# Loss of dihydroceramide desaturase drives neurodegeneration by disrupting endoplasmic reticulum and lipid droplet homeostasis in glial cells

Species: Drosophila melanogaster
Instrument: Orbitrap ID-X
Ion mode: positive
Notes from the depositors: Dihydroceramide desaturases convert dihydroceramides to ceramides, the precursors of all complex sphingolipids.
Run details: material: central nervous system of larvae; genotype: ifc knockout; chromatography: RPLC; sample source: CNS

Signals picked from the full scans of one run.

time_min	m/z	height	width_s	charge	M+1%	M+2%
2.29	656.377	1.2e6	5	1	32	8
2.30	700.403	1.5e6	4	1	35	9
2.30	744.429	1.2e6	5	1	39	9
2.30	788.456	6.7e5	5	1	40	11
2.30	683.377	6.5e5	4	1	36	8
2.30	727.403	3.0e5	4	1	36	9
2.30	832.482	2.9e5	5	-	-	-
2.30	684.408	2.7e5	5	-	-	-
2.30	728.435	2.4e5	5	1	40	11
2.38	460.269	1.0e6	6	1	29	5
2.39	502.316	2.5e5	5	1	34	-
2.43	304.300	8.1e5	5	1	22	3
2.61	498.804	3.2e5	5	2	55	-
2.82	298.347	9.7e5	5	1	22	2
2.94	480.353	4.5e5	4	1	25	4
2.94	452.322	6.1e5	4	1	26	-
3.04	517.353	3.1e5	5	2	58	-
3.06	722.469	3.3e5	5	1	38	10
3.07	972.646	6.4e5	4	1	54	16
3.07	495.340	5.7e5	5	2	53	-
3.09	678.442	4.5e5	6	1	38	9
3.12	928.620	1.4e6	4	1	50	14
3.12	634.416	8.4e5	5	1	33	8
3.12	473.327	7.4e5	5	2	51	-
3.12	662.448	2.4e5	5	1	40	9
3.14	451.314	3.5e5	5	2	52	-
3.17	884.594	2.9e6	5	1	47	15
3.17	590.390	1.0e6	5	1	33	8
3.17	618.421	3.3e5	5	1	37	8
3.17	912.625	2.4e5	4	1	51	14
3.20	840.568	6.7e6	5	1	48	13
3.20	546.364	1.6e6	4	1	29	5
3.20	574.395	6.7e5	4	1	34	6
3.20	868.599	6.4e5	4	1	51	14
3.22	503.341	3.1e5	5	1	22	-
3.22	531.372	3.0e5	4	1	22	-
3.24	796.541	1.0e7	5	1	46	13
3.24	502.338	1.2e6	4	-	-	-
3.24	824.573	1.1e6	4	1	48	13
3.24	530.369	1.1e6	4	-	-	-
3.24	507.293	3.0e5	4	-	-	-
3.24	817.471	2.4e5	4	-	-	-
3.25	487.346	3.1e5	5	1	21	-
3.27	458.311	5.6e5	5	1	26	4
3.28	486.343	1.1e6	6	-	-	-
3.31	752.515	1.8e7	5	1	43	11
3.31	780.547	2.0e6	5	1	47	12
3.31	581.811	7.3e5	4	1	6	3
3.31	773.445	5.0e5	4	1	36	11
3.31	757.471	3.9e5	5	1	43	12
3.31	414.285	2.8e5	4	1	33	-
3.31	442.316	9.0e5	4	1	24	-
3.31	713.444	5.7e5	4	1	40	10
3.33	708.489	2.6e7	5	1	41	10
3.33	736.520	2.9e6	4	1	41	10
3.33	729.418	6.7e5	4	1	39	7
3.33	398.290	3.5e5	4	1	23	4
3.35	332.331	5.2e5	6	1	25	-
3.38	664.463	5.4e7	5	1	38	9
3.38	692.494	6.8e6	3	1	38	10
3.38	685.392	1.6e6	3	1	39	5
3.38	669.418	1.2e6	3	1	43	11
3.38	734.541	3.5e5	4	1	39	8
3.38	691.474	2.9e5	3	-	-	-
3.41	664.496	2.8e5	3	1	45	-
3.42	620.437	1.1e8	2	1	36	8
3.42	648.468	1.3e7	2	1	36	8
3.42	641.366	2.5e6	2	1	31	3
3.42	625.392	2.1e6	2	1	34	12
3.42	690.515	6.6e5	2	1	39	-
3.42	676.499	3.5e5	2	1	24	-
3.42	647.448	3.4e5	2	-	-	-
3.45	572.863	7.6e5	95	-	-	-
3.45	726.845	5.0e5	15	1	8	-
3.45	528.899	4.5e5	8	-	-	-
3.45	594.845	4.0e5	8	-	-	-
3.45	770.809	3.1e5	5	-	-	-
3.45	924.791	3.1e5	3	-	-	-
3.45	902.809	2.3e5	3	-	-	-
3.49	576.410	5.3e7	6	1	34	7
3.49	352.935	1.9e6	10	1	4	-
3.49	597.340	1.2e6	6	-	-	-
3.49	581.366	1.0e6	7	1	33	-
3.49	559.384	5.7e5	4	-	-	-
3.49	646.489	3.1e5	3	1	31	9
3.49	412.864	2.4e5	11	-	-	-
3.50	704.863	3.0e5	14	-	-	-
3.52	604.442	7.6e6	5	1	36	7
3.52	598.343	3.8e5	7	1	13	-
3.52	576.383	2.8e5	7	-	-	-
3.54	550.881	9.2e5	93	-	-	-
3.54	748.827	6.1e5	3	-	-	-
3.54	560.416	2.2e7	3	1	33	7
3.54	553.314	1.6e6	3	1	29	7
3.54	602.463	7.8e5	3	1	34	8
3.54	588.447	4.1e5	3	1	35	-
3.54	616.478	2.6e5	3	1	37	-
3.54	559.395	2.3e5	3	-	-	-
3.55	532.384	8.0e7	3	1	32	6
3.55	537.340	2.0e6	3	1	32	6
3.56	515.358	2.3e6	3	1	26	3
3.60	488.358	5.8e7	5	1	29	5
3.60	516.389	2.0e7	4	1	31	5
3.60	471.332	3.4e6	3	1	28	6
3.60	493.313	2.3e6	4	1	31	6
3.60	558.436	9.5e5	5	1	33	-
3.60	509.288	7.3e5	4	1	31	5
3.60	544.421	4.6e5	4	1	31	-
3.60	572.452	2.8e5	4	-	-	-
3.61	708.489	3.9e5	2	1	54	13
3.63	488.336	2.3e5	5	-	-	-
3.65	528.426	4.2e5	5	1	40	-
3.68	581.811	7.3e5	2	-	-	-
3.68	374.917	7.1e5	219	1	3	-
3.68	396.899	6.9e5	3	-	-	-
3.68	566.846	2.6e5	7	-	-	-
3.69	444.332	4.0e7	4	1	27	4
3.69	472.363	3.7e7	4	1	29	4
3.69	427.305	8.6e6	2	1	25	4
3.69	449.287	2.2e6	2	1	27	4
3.69	514.410	1.3e6	5	1	32	8
3.69	500.395	7.6e5	5	1	41	5
3.69	664.463	5.2e5	2	-	-	-
3.69	315.180	5.0e5	3	1	12	-
3.69	465.261	4.4e5	2	1	31	-
3.69	621.440	3.7e5	2	1	24	-
3.69	708.489	2.4e5	2	1	37	-
3.74	428.337	1.8e7	4	1	26	3
3.74	400.306	1.2e7	4	1	25	3
3.74	383.279	4.3e6	5	1	24	3
3.74	470.384	1.8e6	4	1	28	-
3.74	456.368	1.1e6	4	1	23	3
3.74	405.261	8.1e5	4	1	26	3
3.74	271.154	7.2e5	5	1	13	-
3.74	484.400	4.8e5	4	1	32	-
3.74	418.353	2.6e5	4	1	26	-
3.74	355.284	2.6e5	5	1	14	-
3.77	227.128	3.6e5	6	1	15	-
3.78	384.311	3.0e6	6	1	24	3
3.78	356.280	2.4e6	6	1	20	3
3.81	426.358	3.6e5	5	1	27	-
3.89	284.331	5.8e5	8	1	22	2
3.89	326.378	4.7e5	7	1	22	3
4.47	328.321	2.2e5	7	-	-	-
4.54	454.293	3.3e5	6	1	23	4
4.86	377.236	6.1e5	5	1	21	4
4.88	464.340	2.4e5	5	1	26	5
4.98	480.309	3.2e5	6	1	27	4
5.57	576.411	1.0e6	1	1	32	-
5.57	532.384	9.8e5	1	1	32	-
5.57	620.437	8.5e5	1	-	-	-
5.57	488.358	7.9e5	1	1	28	-
5.57	664.463	6.3e5	1	-	-	-
5.57	444.332	4.4e5	1	1	25	-
5.57	708.489	4.0e5	1	-	-	-
5.57	472.363	3.2e5	1	-	-	-
5.57	516.390	2.5e5	1	-	-	-
5.59	255.945	3.9e5	2	-	-	-
5.59	390.882	3.1e5	128	-	-	-
5.59	405.847	2.7e5	2	-	-	-
5.60	358.368	4.2e6	6	1	24	2
5.60	462.379	2.2e5	5	1	28	-
5.79	312.363	5.4e5	12	-	-	-
6.00	548.301	3.2e5	6	-	-	-
6.01	618.379	1.9e6	7	1	41	9
6.01	576.332	1.1e6	6	1	38	8
6.01	632.395	7.0e5	6	1	41	9
6.01	604.363	5.9e5	6	1	40	8
6.02	531.274	8.8e5	4	1	35	6
6.67	608.392	3.0e5	7	1	35	-
6.72	504.390	3.9e5	7	1	28	4
6.95	724.410	2.3e6	6	1	41	9
6.95	738.426	2.1e6	6	1	43	10
6.95	710.395	4.4e5	6	1	42	10
6.96	682.363	4.6e6	6	1	38	9
6.96	654.332	3.6e6	6	1	38	8
6.96	637.305	1.8e6	6	1	33	-
6.96	702.494	2.9e5	4	1	50	9
6.96	681.343	2.8e5	6	-	-	-
7.55	714.605	3.4e5	6	1	53	12
7.57	732.616	3.0e5	6	1	41	11
7.75	440.410	3.1e6	6	1	28	4
8.21	546.400	2.6e5	7	1	32	7
8.37	554.176	2.6e5	6	1	42	23
8.38	582.207	2.6e5	5	1	42	24
9.63	770.668	4.3e5	4	1	48	14
9.70	618.421	2.5e5	5	2	75	-
9.98	770.668	4.4e5	5	1	46	15
9.98	788.678	3.4e5	5	1	54	13
10.03	381.298	2.4e6	5	1	25	2
10.03	747.592	1.3e6	6	1	46	11
10.03	742.636	5.5e5	6	1	45	11
10.03	765.602	5.3e5	6	1	46	13
10.03	769.647	4.6e5	7	1	41	10
10.03	739.606	7.2e5	5	1	47	13
10.03	760.647	4.1e5	7	1	45	13
10.03	341.305	4.0e5	7	1	25	-
10.03	443.268	3.0e5	9	1	24	5
10.03	746.595	2.9e5	6	-	-	-
10.03	573.226	2.9e5	9	1	27	5
